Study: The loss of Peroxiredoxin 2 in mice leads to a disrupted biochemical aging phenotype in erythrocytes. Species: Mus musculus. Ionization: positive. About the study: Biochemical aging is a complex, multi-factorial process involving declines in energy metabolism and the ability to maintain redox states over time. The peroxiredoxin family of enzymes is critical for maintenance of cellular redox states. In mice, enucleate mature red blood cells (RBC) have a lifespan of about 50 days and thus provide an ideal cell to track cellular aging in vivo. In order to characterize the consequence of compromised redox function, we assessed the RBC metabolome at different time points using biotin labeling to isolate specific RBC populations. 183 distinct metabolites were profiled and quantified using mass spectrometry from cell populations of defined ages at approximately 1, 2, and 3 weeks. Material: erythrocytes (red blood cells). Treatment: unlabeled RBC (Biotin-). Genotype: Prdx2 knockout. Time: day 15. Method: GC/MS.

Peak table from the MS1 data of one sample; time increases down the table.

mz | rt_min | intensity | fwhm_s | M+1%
280.7 | 13.81 | 1.4e5 | 2 | -
283.2 | 13.81 | 1.2e5 | 1 | -
71.9 | 13.82 | 6.3e4 | 5 | -
311.4 | 13.82 | 9.4e4 | 2 | -
429.2 | 13.83 | 1.0e5 | 2 | -
129.0 | 13.84 | 9.5e4 | 3 | -
267.2 | 13.84 | 9.1e4 | 8 | -
401.1 | 13.84 | 6.1e4 | 1 | -
54.8 | 13.84 | 7.3e4 | 2 | -
72.3 | 13.85 | 1.7e5 | 3 | -
149.1 | 13.85 | 7.3e4 | 3 | -
55.2 | 13.85 | 1.0e5 | 3 | -
144.1 | 13.85 | 8.2e4 | 1 | -
131.1 | 13.86 | 1.7e5 | 1 | -
116.1 | 13.86 | 7.1e4 | 1 | -
57.1 | 13.86 | 7.0e4 | 3 | -
204.1 | 13.86 | 6.2e4 | 3 | -
135.0 | 13.87 | 7.9e4 | 3 | -
315.1 | 13.87 | 7.5e4 | 2 | -
355.4 | 13.87 | 6.6e4 | 1 | -
77.0 | 13.88 | 7.2e4 | 3 | -
340.6 | 13.88 | 1.5e5 | 1 | -
205.1 | 13.88 | 1.1e5 | 2 | -
326.9 | 13.88 | 9.7e4 | 6 | -
266.5 | 13.88 | 7.1e4 | 1 | -
191.0 | 13.89 | 1.9e5 | 7 | -
133.3 | 13.89 | 7.6e4 | 2 | -
355.1 | 13.90 | 9.5e4 | 2 | -
132.3 | 13.90 | 6.3e4 | 3 | -
96.3 | 13.91 | 8.5e4 | 2 | -
148.2 | 13.91 | 8.1e4 | 3 | -
268.1 | 13.91 | 7.3e4 | 1 | -
205.4 | 13.91 | 1.0e5 | 6 | -
116.8 | 13.92 | 7.0e4 | 2 | -
146.5 | 13.92 | 1.2e5 | 2 | -
131.1 | 13.92 | 6.3e4 | 3 | -
97.1 | 13.93 | 6.8e4 | 2 | -
72.5 | 13.93 | 3.0e5 | 1 | -
59.1 | 13.93 | 7.6e4 | 1 | -
95.1 | 13.93 | 7.5e4 | 2 | -
429.1 | 13.93 | 9.9e4 | 1 | -
325.0 | 13.94 | 9.7e4 | 3 | -
220.7 | 13.94 | 7.6e4 | 3 | -
204.7 | 13.95 | 7.8e4 | 2 | -
135.0 | 13.95 | 7.6e4 | 3 | -
206.3 | 13.95 | 2.5e5 | 2 | -
300.1 | 13.95 | 6.7e4 | 3 | -
146.1 | 13.95 | 6.6e4 | 3 | -
145.3 | 13.97 | 6.3e4 | 2 | -
327.1 | 13.97 | 9.2e4 | 2 | -
95.1 | 13.98 | 8.8e4 | 2 | -
148.1 | 13.98 | 7.9e4 | 5 | -
96.1 | 13.98 | 1.7e5 | 1 | -
205.7 | 13.98 | 1.3e5 | 2 | -
192.2 | 13.98 | 1.0e5 | 2 | -
343.1 | 13.98 | 6.8e4 | 3 | -
342.0 | 13.99 | 7.6e4 | 3 | -
128.9 | 14.00 | 7.0e4 | 5 | -
134.1 | 14.00 | 6.5e4 | 2 | -
146.5 | 14.00 | 8.5e4 | 2 | -
197.2 | 14.01 | 6.1e4 | 1 | -
326.4 | 14.01 | 6.1e4 | 1 | -
298.7 | 14.02 | 7.4e4 | 2 | -
72.3 | 14.02 | 1.7e5 | 3 | -
67.0 | 14.04 | 6.5e4 | 1 | -
162.8 | 14.04 | 6.2e4 | 2 | -
177.1 | 14.04 | 7.8e4 | 2 | -
265.1 | 14.05 | 7.6e4 | 3 | -
93.1 | 14.06 | 8.9e4 | 6 | -
355.1 | 14.07 | 1.2e5 | 5 | -
71.4 | 14.07 | 7.0e4 | 2 | -
356.2 | 14.07 | 6.6e4 | 2 | -
95.4 | 14.08 | 1.4e5 | 2 | -
340.3 | 14.08 | 7.0e4 | 4 | -
135.2 | 14.09 | 7.9e4 | 1 | -
119.1 | 14.09 | 6.6e4 | 2 | -
177.1 | 14.09 | 6.5e4 | 2 | -
315.1 | 14.09 | 6.3e4 | 2 | -
280.0 | 14.09 | 9.1e4 | 1 | -
343.0 | 14.10 | 1.1e5 | 2 | -
205.7 | 14.10 | 8.3e4 | 1 | -
327.1 | 14.11 | 1.1e5 | 3 | -
131.2 | 14.12 | 6.8e4 | 1 | -
148.2 | 14.12 | 1.2e5 | 7 | -
299.1 | 14.13 | 2.0e5 | 20 | -
205.0 | 14.14 | 1.1e5 | 3 | -
325.1 | 14.14 | 1.1e5 | 2 | -
343.1 | 14.15 | 9.5e4 | 2 | 35
222.2 | 14.15 | 6.4e4 | 2 | -
205.3 | 14.15 | 1.3e5 | 2 | -
280.2 | 14.15 | 8.4e4 | 1 | -
253.2 | 14.15 | 7.0e4 | 1 | -
118.8 | 14.15 | 6.6e4 | 2 | -
129.1 | 14.16 | 1.1e5 | 1 | -
103.2 | 14.16 | 1.0e5 | 2 | -
189.3 | 14.16 | 7.7e4 | 1 | -
315.0 | 14.16 | 7.0e4 | 1 | -
81.1 | 14.16 | 6.6e4 | 1 | -
300.2 | 14.17 | 8.0e4 | 2 | -
146.0 | 14.17 | 6.7e4 | 2 | -
145.1 | 14.17 | 7.5e4 | 4 | -
119.2 | 14.17 | 6.8e4 | 3 | -
249.1 | 14.17 | 6.4e4 | 2 | -
429.1 | 14.18 | 1.3e5 | 3 | -
96.9 | 14.18 | 7.3e4 | 5 | -
72.2 | 14.18 | 1.6e5 | 2 | -
313.4 | 14.19 | 9.0e4 | 2 | -
177.2 | 14.19 | 7.9e4 | 4 | -
295.1 | 14.19 | 6.8e4 | 4 | -
355.1 | 14.20 | 1.1e5 | 4 | -
93.1 | 14.20 | 7.7e4 | 2 | -
133.1 | 14.20 | 2.1e5 | 5 | -
431.1 | 14.20 | 6.6e4 | 3 | 26
57.2 | 14.22 | 6.8e4 | 5 | -
189.4 | 14.22 | 6.6e4 | 1 | -
117.1 | 14.23 | 9.0e4 | 4 | -
81.2 | 14.23 | 7.0e4 | 2 | -
204.6 | 14.23 | 8.2e4 | 4 | -
217.2 | 14.23 | 6.6e4 | 1 | -
280.6 | 14.24 | 1.1e5 | 3 | -
129.1 | 14.24 | 9.9e4 | 2 | -
266.3 | 14.24 | 8.4e4 | 3 | -
97.1 | 14.24 | 7.3e4 | 2 | -
118.9 | 14.24 | 6.5e4 | 2 | -
176.9 | 14.25 | 7.7e4 | 2 | -
190.6 | 14.25 | 7.4e4 | 1 | -
163.0 | 14.25 | 6.8e4 | 3 | -
340.1 | 14.25 | 6.6e4 | 2 | -
96.3 | 14.26 | 2.0e5 | 3 | -
76.7 | 14.26 | 6.9e4 | 2 | -
204.2 | 14.26 | 6.2e4 | 3 | -
325.1 | 14.27 | 2.0e5 | 2 | -
205.1 | 14.27 | 1.3e5 | 2 | -
72.1 | 14.27 | 1.4e5 | 5 | -
268.1 | 14.27 | 6.2e4 | 1 | -
95.2 | 14.28 | 8.8e4 | 3 | -
220.7 | 14.28 | 7.1e4 | 1 | -
324.8 | 14.28 | 1.1e5 | 2 | -
119.1 | 14.28 | 9.0e4 | 1 | -
313.1 | 14.28 | 6.1e4 | 2 | -
327.0 | 14.29 | 1.4e5 | 6 | -
118.9 | 14.29 | 8.2e4 | 2 | -
327.8 | 14.29 | 7.4e4 | 1 | -
145.8 | 14.29 | 8.7e4 | 3 | -
325.9 | 14.29 | 7.6e4 | 1 | -
57.0 | 14.29 | 6.2e4 | 2 | -
221.4 | 14.30 | 9.7e4 | 2 | -
415.1 | 14.30 | 9.3e4 | 6 | -
249.1 | 14.30 | 7.9e4 | 4 | -
189.1 | 14.30 | 6.3e4 | 1 | -
205.7 | 14.30 | 1.7e5 | 3 | -
204.8 | 14.30 | 7.5e4 | 2 | -
326.4 | 14.30 | 6.5e4 | 1 | -
328.1 | 14.31 | 8.6e4 | 2 | -
248.6 | 14.31 | 8.5e4 | 2 | -
253.1 | 14.31 | 7.2e4 | 2 | -
401.1 | 14.31 | 6.8e4 | 3 | 41
194.1 | 14.31 | 6.3e4 | 3 | -
298.8 | 14.32 | 1.4e5 | 2 | -
269.1 | 14.32 | 6.7e4 | 2 | -
132.2 | 14.32 | 1.2e5 | 1 | -
220.7 | 14.32 | 8.0e4 | 2 | -
190.6 | 14.32 | 1.8e5 | 2 | -
252.1 | 14.32 | 6.1e4 | 2 | -
300.2 | 14.33 | 9.6e4 | 2 | -
119.1 | 14.33 | 6.6e4 | 2 | -
200.8 | 14.33 | 6.3e4 | 2 | -
340.1 | 14.33 | 8.5e4 | 3 | -
192.5 | 14.34 | 9.0e4 | 2 | -
301.2 | 14.34 | 6.9e4 | 2 | -
71.9 | 14.35 | 1.3e5 | 2 | -
131.1 | 14.35 | 9.3e4 | 5 | -
61.1 | 14.35 | 6.4e4 | 1 | -
354.7 | 14.35 | 8.2e4 | 2 | -
280.3 | 14.36 | 1.9e5 | 7 | -
430.0 | 14.36 | 1.1e5 | 2 | -
222.1 | 14.36 | 6.6e4 | 3 | -
57.2 | 14.37 | 6.3e4 | 2 | -
415.1 | 14.37 | 7.3e4 | 3 | -
401.0 | 14.37 | 6.2e4 | 1 | -
221.1 | 14.37 | 1.8e5 | 10 | -
324.3 | 14.38 | 6.5e4 | 2 | -
283.1 | 14.39 | 2.1e5 | 10 | -
132.4 | 14.39 | 1.3e5 | 4 | -
219.3 | 14.39 | 6.9e4 | 2 | -
103.1 | 14.39 | 6.2e4 | 1 | -
192.1 | 14.39 | 1.2e5 | 6 | -
313.1 | 14.39 | 6.7e4 | 1 | -
169.2 | 14.40 | 2.6e5 | 1 | 18
230.1 | 14.40 | 1.5e5 | 1 | 23
279.7 | 14.40 | 9.7e4 | 2 | -
236.2 | 14.40 | 9.6e4 | 1 | -
382.2 | 14.40 | 8.4e4 | 1 | -
211.1 | 14.40 | 7.6e4 | 1 | 22
72.0 | 14.40 | 1.2e5 | 2 | -
314.2 | 14.40 | 7.8e4 | 3 | -
134.1 | 14.40 | 7.8e4 | 4 | -
357.2 | 14.40 | 6.5e4 | 1 | -
355.1 | 14.41 | 2.1e5 | 2 | -
205.2 | 14.41 | 1.5e5 | 4 | -
